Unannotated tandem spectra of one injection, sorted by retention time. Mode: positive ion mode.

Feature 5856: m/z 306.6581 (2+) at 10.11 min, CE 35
{"mz_array": [70.066, 74.061, 84.045, 84.081, 86.061, 102.055, 110.072, 129.102, 130.050, 130.086, 131.081, 132.011, 134.045, 143.082, 159.076, 171.076, 175.119, 177.087, 197.103, 329.192, 384.199, 442.240],
 "intensity_array": [10000, 2637, 2612, 6597, 7471, 2070, 2083, 3882, 2069, 2050, 1763, 2927, 2058, 8701, 3254, 3474, 2321, 2539, 2583, 1838, 2642, 3582]}

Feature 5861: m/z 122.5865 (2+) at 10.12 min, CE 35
{"mz_array": [53.896, 59.130, 62.638, 65.307, 67.055, 67.938, 70.066, 70.737, 71.069, 73.683, 80.050, 80.295, 83.695, 84.081, 85.085, 105.070, 106.074, 115.086, 116.070, 130.086, 153.102, 202.051],
 "intensity_array": [219, 223, 227, 229, 332, 278, 10000, 288, 491, 275, 223, 265, 225, 7812, 523, 2314, 246, 245, 291, 2908, 633, 1218]}

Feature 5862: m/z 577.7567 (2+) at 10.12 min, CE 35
{"mz_array": [84.045, 84.081, 86.061, 101.071, 127.087, 129.102, 132.066, 143.082, 155.082, 171.076, 205.879, 217.082, 229.118, 399.187, 399.671, 448.198, 513.727, 514.226, 628.268, 798.339, 799.334, 1001.452],
 "intensity_array": [1318, 1652, 4143, 3069, 5132, 3159, 1902, 1516, 2729, 5767, 1290, 1542, 10000, 1935, 1304, 1677, 5146, 3018, 2250, 3660, 1212, 1270]}

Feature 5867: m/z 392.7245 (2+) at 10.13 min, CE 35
{"mz_array": [70.066, 84.045, 84.081, 86.097, 102.055, 110.071, 112.087, 115.087, 127.087, 129.102, 149.023, 150.027, 158.093, 175.119, 202.458, 218.150, 304.878, 328.203, 329.193, 383.719, 392.724, 468.267],
 "intensity_array": [7690, 2698, 3242, 6055, 2512, 1247, 1940, 1672, 1737, 3086, 6421, 1853, 1237, 3047, 3210, 5869, 2878, 2015, 2996, 1632, 10000, 1183]}

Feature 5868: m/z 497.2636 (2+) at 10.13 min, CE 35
{"mz_array": [70.066, 84.081, 110.072, 112.087, 115.087, 127.087, 129.102, 155.081, 158.093, 169.108, 175.119, 197.103, 215.114, 255.145, 304.868, 329.193, 488.752, 489.256, 497.265, 637.341, 665.334, 722.356],
 "intensity_array": [7749, 1329, 768, 1035, 817, 1433, 1025, 1129, 801, 1332, 1259, 1248, 779, 1552, 732, 2119, 1722, 923, 10000, 707, 739, 703]}

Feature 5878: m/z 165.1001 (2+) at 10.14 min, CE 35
{"mz_array": [60.056, 62.548, 70.066, 71.069, 112.087, 115.087, 116.071, 127.087, 130.098, 136.590, 137.091, 140.082, 144.066, 157.109, 158.092, 175.119, 176.123, 185.104, 194.129, 255.145, 272.172, 273.175],
 "intensity_array": [811, 144, 7959, 378, 296, 229, 1279, 834, 491, 5371, 782, 402, 143, 262, 814, 10000, 728, 171, 150, 386, 1787, 306]}

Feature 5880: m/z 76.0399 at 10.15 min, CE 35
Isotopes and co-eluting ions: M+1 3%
{"mz_array": [62.721, 65.162, 65.190, 65.232, 65.272, 65.306, 76.040],
 "intensity_array": [474, 590, 459, 563, 522, 560, 10000]}

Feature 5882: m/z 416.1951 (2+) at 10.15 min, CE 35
{"mz_array": [70.066, 84.045, 84.081, 86.061, 101.071, 102.055, 127.050, 129.066, 129.102, 145.061, 147.113, 159.076, 173.056, 186.124, 187.071, 226.155, 244.166, 245.169, 294.653, 299.172, 318.130, 574.281],
 "intensity_array": [5303, 1071, 3696, 1959, 1190, 2438, 1440, 2084, 8594, 1169, 2137, 975, 2054, 2089, 1313, 2263, 10000, 2339, 956, 822, 2649, 824]}

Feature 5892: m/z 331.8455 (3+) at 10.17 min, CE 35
{"mz_array": [70.066, 71.069, 84.081, 116.071, 123.056, 127.087, 128.090, 129.102, 136.062, 158.093, 167.082, 175.119, 176.123, 177.124, 217.118, 227.103, 244.133, 245.113, 257.150, 295.179, 314.172, 439.240],
 "intensity_array": [10000, 1747, 1854, 1489, 3335, 3360, 2043, 2804, 2405, 1718, 1714, 9269, 4590, 3731, 1420, 1775, 2571, 1874, 1421, 1683, 4169, 1645]}

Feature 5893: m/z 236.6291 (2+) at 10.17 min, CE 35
{"mz_array": [67.691, 70.066, 73.489, 76.040, 84.081, 87.010, 113.060, 132.012, 133.015, 148.006, 162.581, 174.022, 175.119, 184.006, 189.033, 190.037, 191.029, 198.598, 202.017, 203.481, 220.028, 304.874],
 "intensity_array": [1203, 4575, 1207, 1895, 1309, 1390, 1486, 2878, 1885, 3342, 5093, 3779, 1437, 2308, 1484, 5239, 2419, 1260, 10000, 3372, 2666, 4167]}

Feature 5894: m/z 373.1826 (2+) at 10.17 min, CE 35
{"mz_array": [55.991, 70.066, 72.082, 84.081, 86.061, 112.087, 115.087, 116.071, 127.087, 129.102, 130.086, 147.113, 155.082, 158.092, 175.119, 204.134, 215.114, 255.146, 312.167, 329.193, 356.156, 373.184],
 "intensity_array": [497, 5068, 627, 2386, 556, 1166, 827, 1830, 2747, 3777, 807, 1439, 1278, 3098, 4431, 612, 550, 531, 806, 5918, 609, 10000]}

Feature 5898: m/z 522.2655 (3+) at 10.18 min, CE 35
{"mz_array": [127.039, 129.102, 143.118, 145.050, 147.076, 155.081, 163.060, 171.077, 246.156, 329.193, 540.759, 611.816, 612.318, 625.813, 626.314, 695.862, 696.363, 697.842, 698.344, 709.859, 738.370, 738.868],
 "intensity_array": [4470, 6548, 10000, 4709, 8003, 2910, 5444, 6753, 4214, 4119, 3201, 2998, 2649, 7217, 5786, 6279, 3806, 7769, 5581, 4521, 4580, 3728]}

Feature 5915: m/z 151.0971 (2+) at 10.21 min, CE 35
{"mz_array": [62.714, 62.730, 70.066, 70.583, 71.069, 80.797, 84.081, 85.085, 89.060, 104.071, 105.875, 122.587, 123.088, 127.087, 129.102, 130.086, 147.113, 151.097, 205.974, 205.983, 226.155, 244.165],
 "intensity_array": [191, 191, 10000, 186, 522, 174, 4714, 252, 273, 254, 179, 4053, 379, 607, 1137, 4888, 2798, 287, 246, 180, 238, 512]}

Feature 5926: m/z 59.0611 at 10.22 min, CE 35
{"mz_array": [59.061],
 "intensity_array": [10000]}

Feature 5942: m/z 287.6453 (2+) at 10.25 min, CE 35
{"mz_array": [70.066, 84.081, 98.097, 100.076, 112.087, 115.087, 116.071, 127.087, 128.071, 129.102, 139.003, 141.103, 145.097, 147.113, 155.081, 157.013, 175.119, 185.055, 226.118, 243.134, 244.166, 272.172],
 "intensity_array": [10000, 2778, 1333, 841, 990, 836, 1046, 4170, 3232, 3181, 982, 1296, 1553, 1624, 2107, 1514, 2108, 867, 1137, 3335, 2737, 1137]}

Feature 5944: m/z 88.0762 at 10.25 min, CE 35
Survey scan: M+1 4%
{"mz_array": [70.038, 70.066, 72.045, 88.076],
 "intensity_array": [130, 340, 136, 10000]}

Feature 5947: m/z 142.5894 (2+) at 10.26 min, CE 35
{"mz_array": [51.017, 56.050, 62.597, 65.077, 67.055, 67.729, 70.066, 70.501, 76.632, 83.043, 83.061, 84.081, 110.072, 111.075, 117.131, 155.093, 156.077, 174.393, 189.264, 204.223, 219.068, 232.951],
 "intensity_array": [407, 520, 392, 428, 523, 344, 369, 365, 462, 461, 470, 3391, 10000, 626, 341, 934, 552, 346, 410, 1147, 367, 359]}

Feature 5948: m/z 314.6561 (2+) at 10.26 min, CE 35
{"mz_array": [70.066, 84.045, 84.081, 86.061, 110.072, 127.087, 129.102, 130.086, 143.082, 147.113, 152.057, 155.081, 156.077, 169.061, 171.076, 175.119, 212.095, 215.114, 223.064, 240.134, 473.248, 474.231],
 "intensity_array": [7114, 696, 3044, 1860, 1184, 6768, 8491, 605, 667, 912, 1482, 1510, 887, 605, 856, 820, 10000, 632, 646, 1492, 2913, 1544]}

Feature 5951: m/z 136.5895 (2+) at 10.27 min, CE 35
{"mz_array": [60.056, 70.066, 71.069, 72.081, 98.061, 112.087, 115.087, 116.071, 130.098, 136.590, 144.066, 157.108, 158.092, 175.119, 176.123, 204.288],
 "intensity_array": [1052, 10000, 376, 120, 181, 336, 106, 1689, 753, 119, 231, 158, 816, 3140, 191, 161]}

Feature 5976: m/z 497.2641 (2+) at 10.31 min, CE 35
{"mz_array": [70.066, 84.081, 86.060, 112.087, 115.087, 127.087, 129.102, 140.082, 155.081, 157.108, 169.108, 175.118, 197.103, 202.072, 229.118, 255.145, 304.871, 329.193, 488.750, 489.254, 497.265, 722.354],
 "intensity_array": [6079, 604, 811, 1289, 915, 1328, 1592, 640, 1069, 806, 1418, 1189, 976, 1743, 585, 1198, 1670, 1165, 1490, 513, 10000, 634]}

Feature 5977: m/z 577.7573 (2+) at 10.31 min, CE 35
{"mz_array": [86.061, 101.071, 127.087, 129.102, 132.066, 143.082, 155.082, 171.076, 189.087, 217.082, 227.066, 229.118, 244.093, 316.150, 399.187, 445.192, 448.197, 513.728, 514.229, 628.269, 798.339, 799.341],
 "intensity_array": [4495, 2220, 2274, 1531, 1581, 1898, 1384, 3652, 2214, 5264, 2301, 10000, 3096, 2308, 1392, 1492, 2196, 7207, 3730, 2456, 3555, 1149]}

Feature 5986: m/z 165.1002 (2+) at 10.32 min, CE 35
{"mz_array": [60.056, 70.066, 71.069, 112.087, 115.087, 116.071, 120.081, 127.087, 127.584, 130.098, 136.590, 137.092, 140.082, 157.108, 158.093, 175.119, 176.123, 203.074, 255.145, 272.172, 273.175, 304.874],
 "intensity_array": [1099, 7871, 271, 360, 242, 974, 724, 710, 255, 487, 4934, 777, 298, 254, 821, 10000, 712, 492, 454, 1864, 253, 591]}

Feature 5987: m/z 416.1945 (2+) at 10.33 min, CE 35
{"mz_array": [70.066, 84.045, 84.081, 86.061, 101.071, 102.055, 115.087, 129.066, 129.102, 145.061, 147.113, 171.076, 173.056, 186.124, 187.072, 204.188, 226.155, 244.166, 245.169, 286.151, 304.865, 318.129],
 "intensity_array": [6655, 1665, 4368, 3130, 1635, 3042, 1172, 1624, 10000, 1243, 2404, 2177, 3284, 3179, 1509, 1644, 1506, 5479, 1569, 1974, 1312, 2671]}

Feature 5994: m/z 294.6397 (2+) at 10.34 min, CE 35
{"mz_array": [68.050, 70.066, 84.045, 84.081, 86.061, 86.097, 88.040, 101.071, 115.087, 116.071, 129.066, 129.102, 130.086, 143.081, 158.092, 175.119, 230.611, 258.134, 276.145, 290.147, 347.167, 460.216],
 "intensity_array": [1420, 5337, 1235, 3547, 10000, 1247, 1393, 4304, 1444, 1300, 2208, 3047, 1676, 2817, 2159, 8413, 8350, 1273, 1453, 1556, 5557, 2083]}

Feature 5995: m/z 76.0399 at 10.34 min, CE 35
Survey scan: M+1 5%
{"mz_array": [56.801, 60.841, 62.548, 62.615, 62.803, 65.096, 65.110, 67.662, 67.677, 70.389, 70.509, 70.527, 70.536, 73.487, 73.489, 76.040],
 "intensity_array": [1913, 2079, 2227, 2124, 1931, 2651, 2269, 2495, 2168, 2620, 2064, 2274, 2896, 2200, 1971, 10000]}

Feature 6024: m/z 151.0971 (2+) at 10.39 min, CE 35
{"mz_array": [62.590, 65.068, 70.066, 70.435, 73.529, 84.081, 89.060, 95.060, 95.817, 97.959, 105.110, 122.587, 123.092, 124.087, 127.087, 129.103, 130.086, 147.113, 156.571, 227.208, 244.165, 281.683],
 "intensity_array": [690, 840, 10000, 760, 723, 4648, 1033, 875, 711, 654, 674, 4370, 681, 659, 771, 1799, 4468, 2307, 721, 649, 909, 814]}

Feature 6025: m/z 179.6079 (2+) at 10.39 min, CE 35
{"mz_array": [57.071, 70.066, 70.203, 70.899, 84.081, 89.060, 98.589, 101.096, 107.071, 117.055, 119.581, 129.102, 144.066, 151.097, 162.076, 163.133, 173.065, 187.108, 202.325, 204.134, 217.075, 304.864],
 "intensity_array": [1207, 10000, 1061, 1093, 4670, 3469, 1072, 1887, 3208, 1130, 1334, 6846, 2424, 5933, 5635, 2389, 1107, 1619, 5479, 3892, 1100, 3208]}

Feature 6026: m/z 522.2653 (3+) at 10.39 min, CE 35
{"mz_array": [127.039, 129.102, 143.082, 143.118, 145.050, 147.077, 163.060, 171.076, 540.763, 610.808, 611.813, 612.319, 625.816, 626.316, 695.863, 696.364, 697.842, 698.344, 709.857, 710.361, 738.367, 738.872],
 "intensity_array": [8389, 3667, 2079, 8159, 10000, 7168, 5542, 4163, 2891, 1879, 1877, 2382, 5356, 5034, 5356, 4707, 5933, 5981, 2244, 3735, 2219, 1899]}

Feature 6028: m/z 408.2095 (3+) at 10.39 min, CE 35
{"mz_array": [86.061, 112.087, 116.071, 127.087, 129.102, 155.081, 175.119, 187.108, 188.092, 211.119, 226.119, 232.140, 246.156, 288.166, 300.166, 324.167, 372.188, 390.198, 408.209, 471.244, 499.754, 628.268],
 "intensity_array": [468, 453, 467, 1680, 1178, 1244, 4832, 1234, 519, 659, 448, 881, 2316, 1599, 869, 450, 2537, 1293, 10000, 434, 515, 900]}

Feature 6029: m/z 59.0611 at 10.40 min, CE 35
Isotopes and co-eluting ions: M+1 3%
{"mz_array": [58.066, 59.061, 59.087],
 "intensity_array": [53, 10000, 67]}

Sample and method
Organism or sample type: Bacteroides thetaiotaomicron
Instrument: Thermo Q-Exactive HF
Sample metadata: treatment: 13C-labelled inulin tracer; time: 24 h; material: microbial cells; method: HILIC-HRMS; strain: ATCC 29148
Title: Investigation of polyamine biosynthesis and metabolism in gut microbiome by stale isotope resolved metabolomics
